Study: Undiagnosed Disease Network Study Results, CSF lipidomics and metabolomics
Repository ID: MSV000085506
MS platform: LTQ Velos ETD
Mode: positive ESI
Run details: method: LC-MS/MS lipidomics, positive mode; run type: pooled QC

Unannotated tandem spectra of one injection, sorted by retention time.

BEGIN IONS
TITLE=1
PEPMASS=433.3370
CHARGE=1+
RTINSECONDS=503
133.1049 7
166.0904 4
167.1248 3
205.1337 14
206.1334 12
222.2769 3
223.1794 100
372.3661 4
373.3525 13
386.6857 3
400.3801 20
401.3510 54
402.0291 2
414.4377 12
415.4879 34
416.3040 2
END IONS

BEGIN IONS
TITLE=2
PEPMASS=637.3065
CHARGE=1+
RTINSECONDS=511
337.0249 6
393.0878 16
469.1187 4
525.1815 38
581.2445 100
637.3052 17
END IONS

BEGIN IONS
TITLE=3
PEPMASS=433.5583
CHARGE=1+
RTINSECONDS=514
90.0550 2
114.0666 4
133.0835 100
133.1064 2
END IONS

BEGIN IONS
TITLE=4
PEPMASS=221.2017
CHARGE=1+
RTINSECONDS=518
107.1142 1
111.1269 1
113.1258 2
119.1384 1
125.0905 1
133.0678 3
163.1257 4
164.1672 1
165.1962 2
175.1085 5
177.1380 2
178.2105 1
185.1741 1
203.1731 23
204.1631 3
221.2041 100
END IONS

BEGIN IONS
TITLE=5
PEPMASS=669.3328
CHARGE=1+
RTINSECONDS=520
181.0267 19
189.0318 3
227.0477 3
245.0947 8
283.1104 13
313.1212 32
339.1732 3
353.1891 3
369.1841 100
383.1998 3
501.1465 4
557.2080 55
613.2712 96
669.3345 43
END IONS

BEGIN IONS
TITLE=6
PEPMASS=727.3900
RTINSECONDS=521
345.4192 10
404.9122 6
467.4755 6
471.2638 9
526.4419 5
561.3854 5
597.6035 14
600.9011 5
610.1909 19
611.4869 6
612.4705 6
620.8022 14
623.6461 6
627.2981 10
635.0695 9
635.6968 7
637.5251 5
641.1925 7
641.8091 6
642.4169 6
651.4548 6
653.4779 5
655.5650 6
656.5916 9
667.4852 37
668.8030 10
669.4596 100
671.4318 10
681.2362 5
682.0243 10
683.3747 14
695.3848 10
701.4419 16
702.0492 10
709.5658 27
710.5667 13
END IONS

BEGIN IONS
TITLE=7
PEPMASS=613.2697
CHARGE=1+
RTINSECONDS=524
175.0161 2
181.0267 7
189.0319 5
227.0477 5
239.0476 2
241.0635 2
245.0947 9
257.0582 3
283.1104 13
297.1260 3
313.1212 100
327.1369 3
353.1887 2
369.1842 28
383.2003 2
501.1462 9
557.2081 85
613.2714 39
END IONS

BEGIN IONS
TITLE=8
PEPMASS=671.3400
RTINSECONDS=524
133.0863 4
181.0264 7
245.0951 3
246.0974 2
283.1104 6
283.2642 42
284.1134 5
284.2674 9
313.1213 10
314.1248 11
315.1261 3
369.1841 42
370.1871 58
371.1896 21
384.2021 2
557.2098 8
558.2118 34
559.2145 20
613.2707 12
614.2747 100
615.2772 72
671.3400 68
END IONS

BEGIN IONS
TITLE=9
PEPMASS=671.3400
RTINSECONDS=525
283.3303 27
284.3174 6
369.2519 4
370.2568 5
558.3217 5
559.4099 2
613.6052 18
614.4304 100
615.3521 46
653.5724 78
654.5504 37
END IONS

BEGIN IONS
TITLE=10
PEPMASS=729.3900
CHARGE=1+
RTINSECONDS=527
267.0353 8
371.2872 3
393.0687 2
409.2412 3
430.2199 3
457.4346 4
475.2430 3
539.5528 3
551.3022 3
562.1382 2
571.3331 2
576.2207 9
591.2077 4
599.3559 4
600.5785 4
610.6362 17
612.6389 3
613.3777 9
614.3358 6
644.1873 4
644.8620 2
657.1749 2
668.4189 2
669.3550 58
670.3986 75
671.3418 100
673.3190 5
685.4655 6
692.4269 5
699.4854 5
702.9073 4
710.6714 7
711.5919 18
712.5319 8
714.4914 5
729.3991 79
END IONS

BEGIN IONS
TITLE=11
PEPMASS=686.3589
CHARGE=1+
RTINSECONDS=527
187.1528 7
283.1491 4
372.1504 5
387.2112 7
389.2210 9
430.1152 6
459.2759 94
481.9247 4
536.7450 5
556.0772 4
569.3307 6
587.6590 5
590.6063 4
591.6315 4
598.2994 4
600.9297 8
608.8278 4
609.4847 4
610.6288 5
620.0192 10
626.4240 13
627.3701 7
630.4752 6
632.8341 4
636.4260 10
637.6985 4
639.7565 9
640.4296 5
641.4189 10
644.5015 4
647.3104 8
650.2393 7
651.4337 5
667.5178 15
668.5051 52
669.5790 100
END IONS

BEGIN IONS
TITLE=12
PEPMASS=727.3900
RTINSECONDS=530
270.0938 10
381.1041 7
423.1515 7
503.1480 13
509.4849 8
528.2775 12
539.3796 13
544.7756 10
555.3674 12
561.6917 8
577.6038 9
592.1838 10
596.5111 11
597.3863 12
601.2208 10
610.1860 11
615.3214 15
617.5460 26
627.4363 15
639.5776 27
650.7557 12
651.5333 15
660.5142 9
666.0952 31
667.5826 26
668.8397 35
669.5441 100
683.6687 17
684.6013 7
700.4033 16
707.2856 7
709.5670 36
710.7994 8
717.3156 14
719.0526 9
724.5944 8
END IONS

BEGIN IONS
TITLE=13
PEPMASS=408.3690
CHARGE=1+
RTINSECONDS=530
209.1448 37
390.4260 5
391.3586 100
END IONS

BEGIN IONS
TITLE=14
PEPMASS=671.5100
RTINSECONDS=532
133.0863 15
177.1120 4
181.0263 6
283.1114 2
283.2640 93
284.2672 93
313.1208 6
314.1246 8
315.1286 4
369.1838 21
370.1868 28
371.1897 25
558.2112 11
559.2144 30
614.2742 19
615.2764 100
END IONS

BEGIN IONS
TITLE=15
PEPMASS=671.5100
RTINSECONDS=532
283.2761 16
284.2709 17
614.3555 8
615.3485 38
653.7441 13
654.5648 100
END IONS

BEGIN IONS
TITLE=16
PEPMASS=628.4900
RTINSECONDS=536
133.0863 12
134.0899 4
177.1127 3
283.2641 87
284.2675 100
285.2704 67
END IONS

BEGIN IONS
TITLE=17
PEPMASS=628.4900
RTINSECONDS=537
283.2787 10
284.2461 13
285.2371 8
610.7529 17
611.4949 100
END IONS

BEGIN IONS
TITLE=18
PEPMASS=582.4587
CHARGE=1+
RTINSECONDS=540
564.7831 11
565.4856 100
566.1888 2
END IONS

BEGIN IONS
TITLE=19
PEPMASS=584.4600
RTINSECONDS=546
105.0720 4
124.0912 4
130.1296 4
133.0867 9
187.0306 4
251.9710 4
259.8524 4
260.0362 4
283.2643 85
284.2674 100
285.2703 77
293.3585 3
295.1573 4
311.6947 4
436.8792 3
447.2501 3
END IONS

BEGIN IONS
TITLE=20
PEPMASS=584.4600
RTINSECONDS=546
283.2741 8
284.2776 11
566.4575 100
567.3574 28
END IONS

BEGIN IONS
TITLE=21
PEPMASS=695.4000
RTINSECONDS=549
133.0863 4
353.1887 6
581.2807 17
637.3439 100
695.3973 49
END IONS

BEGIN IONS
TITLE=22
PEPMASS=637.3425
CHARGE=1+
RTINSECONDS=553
165.0317 14
229.0998 3
239.0841 2
241.0635 7
297.1262 12
337.0252 4
353.1890 100
393.0881 11
469.1154 3
525.1692 19
525.2326 18
581.2213 35
581.2942 73
637.3462 98
END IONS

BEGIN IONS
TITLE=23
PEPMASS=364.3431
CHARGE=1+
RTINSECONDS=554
123.1111 3
151.1585 10
165.1040 51
179.2127 2
248.0810 2
277.3020 3
278.9666 3
301.1759 2
304.1974 3
305.1625 5
307.2730 2
323.3135 2
328.1976 2
329.1501 5
346.4121 15
347.2923 100
348.0824 3
END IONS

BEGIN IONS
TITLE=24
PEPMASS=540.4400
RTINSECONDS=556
133.0862 7
283.2641 78
284.2674 100
285.2703 95
END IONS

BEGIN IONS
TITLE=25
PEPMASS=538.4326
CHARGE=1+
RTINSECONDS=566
184.0542 95
283.2824 12
520.4646 100
521.4205 75
END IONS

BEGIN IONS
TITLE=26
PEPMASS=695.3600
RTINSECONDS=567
93.9449 3
96.9070 2
182.0513 3
183.7781 3
184.0739 100
185.0780 12
212.1755 3
263.8459 3
311.8699 3
395.4160 3
538.3162 3
END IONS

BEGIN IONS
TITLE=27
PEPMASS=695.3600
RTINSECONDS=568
184.1013 100
185.0926 10
252.8676 9
363.2626 11
377.2175 11
420.9739 9
437.0494 11
451.2794 8
457.1380 10
461.2184 8
479.3009 10
507.3636 10
526.7452 11
545.2281 10
549.0813 10
565.5370 13
595.2646 10
596.6804 9
603.0133 8
603.6751 10
607.3398 12
619.4136 8
620.7528 16
621.4935 30
634.8852 21
635.5384 43
637.1819 52
639.2628 14
657.0655 24
659.3362 20
660.3642 10
665.3439 9
676.3866 11
677.3954 54
678.5106 11
686.3899 13
END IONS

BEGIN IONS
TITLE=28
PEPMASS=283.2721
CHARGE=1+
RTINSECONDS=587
111.1449 3
123.1178 5
133.0429 3
137.1267 2
177.1974 5
191.2344 2
195.1743 2
209.1453 5
211.2566 6
223.1753 4
225.0170 4
227.2686 2
237.1651 4
240.2843 100
241.2977 2
247.2536 8
248.2809 17
265.2651 35
266.2637 67
END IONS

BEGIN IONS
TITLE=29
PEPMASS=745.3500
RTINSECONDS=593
642.2156 2
678.8821 3
685.5418 4
687.3363 100
688.4109 3
699.7949 2
707.0045 3
727.6008 19
728.7372 13
END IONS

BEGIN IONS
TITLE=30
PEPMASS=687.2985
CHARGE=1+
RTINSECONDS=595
198.9930 18
239.0478 3
331.0872 23
387.1505 64
519.1121 14
575.1750 76
631.2377 100
687.3009 24
END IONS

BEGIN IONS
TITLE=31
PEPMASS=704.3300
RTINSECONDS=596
102.0676 15
102.9307 4
104.1071 94
117.0910 12
124.0799 5
131.0012 5
131.0704 8
132.1231 4
133.0862 100
134.0897 8
146.0931 4
175.0980 5
176.9950 5
177.1124 44
178.1167 4
184.0738 36
221.1383 8
314.3651 4
322.9717 4
327.1264 5
327.2207 4
367.1227 5
391.0966 4
401.1924 4
464.1899 4
473.2349 10
491.2416 9
520.9864 4
561.3654 5
592.2377 21
599.4523 4
651.3945 4
663.2800 5
679.2532 4
682.7861 5
693.2083 4
END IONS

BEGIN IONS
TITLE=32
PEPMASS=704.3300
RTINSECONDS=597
177.1463 2
207.7573 2
221.2052 2
252.0450 3
295.7578 2
356.0097 3
378.1610 2
561.6415 13
569.2278 10
644.2567 2
648.3293 7
650.9617 3
685.7530 2
686.6566 13
687.3453 92
695.2904 100
696.0685 24
END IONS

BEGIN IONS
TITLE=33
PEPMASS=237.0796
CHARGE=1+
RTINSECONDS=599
104.0823 22
111.1059 3
125.0100 2
127.0596 3
137.0917 2
149.1419 4
151.1661 2
152.9786 2
163.1328 3
179.1638 25
181.1708 5
191.2093 7
193.2154 4
195.0529 7
201.1996 6
205.1288 2
219.1984 100
220.1727 6
END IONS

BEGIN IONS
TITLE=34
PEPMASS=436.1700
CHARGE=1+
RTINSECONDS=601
110.0719 5
134.8880 3
149.1287 5
163.0609 14
165.0580 5
170.0923 14
237.0801 87
238.0806 35
239.0770 100
263.8306 4
333.0787 4
334.2546 3
365.1350 4
387.1184 4
416.8783 4
END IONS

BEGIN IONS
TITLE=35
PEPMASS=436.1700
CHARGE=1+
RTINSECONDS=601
237.0687 8
238.0776 4
239.0534 14
387.0710 100
417.2846 3
418.9778 45
END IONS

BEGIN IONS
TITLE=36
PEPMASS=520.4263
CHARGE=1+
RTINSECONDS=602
133.0863 5
163.0163 3
309.2798 100
461.3039 16
END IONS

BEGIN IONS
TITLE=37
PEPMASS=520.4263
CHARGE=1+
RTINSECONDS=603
309.2637 7
461.1954 6
502.4738 11
503.3549 100
END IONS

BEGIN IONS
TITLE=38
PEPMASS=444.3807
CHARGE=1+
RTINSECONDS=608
114.0180 4
123.0918 4
183.0858 5
211.2172 8
216.1747 6
223.1178 5
257.2159 5
283.1851 4
285.1325 7
312.2896 8
313.1416 4
314.2716 4
324.2722 15
330.2012 6
338.2764 5
339.2457 4
341.0687 26
356.2231 6
357.2219 7
359.1121 12
363.1535 6
367.2014 6
381.1402 4
384.1957 14
385.2120 13
386.2359 12
387.0461 11
391.0620 4
398.2304 4
399.1345 6
401.1185 6
408.4078 6
409.2659 23
426.2877 47
427.2021 100
435.9208 5
END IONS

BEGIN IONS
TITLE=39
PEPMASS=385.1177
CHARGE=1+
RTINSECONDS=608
104.0708 7
115.0723 2
128.0819 4
133.1280 6
146.0929 72
147.0968 4
149.0455 11
163.0610 100
181.0720 21
237.0811 6
255.1198 5
281.0520 22
297.0464 4
299.0626 18
315.1956 2
324.3270 2
328.2032 3
329.2048 2
END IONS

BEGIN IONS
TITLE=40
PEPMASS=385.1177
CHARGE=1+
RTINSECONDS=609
113.1293 3
123.1160 3
133.1145 3
146.1208 4
163.0818 100
181.0628 10
183.1624 3
194.9922 3
197.1450 2
211.2320 2
237.2027 3
239.0657 2
253.0804 5
255.1010 10
267.3026 4
269.2306 2
273.2326 2
281.0263 9
285.2864 2
297.1790 5
311.3291 4
315.2401 3
325.1841 12
326.1564 3
327.0049 5
328.1999 6
329.2179 10
339.1437 3
343.2025 3
349.2750 2
353.3444 3
357.3560 3
367.1335 31
368.2492 2
END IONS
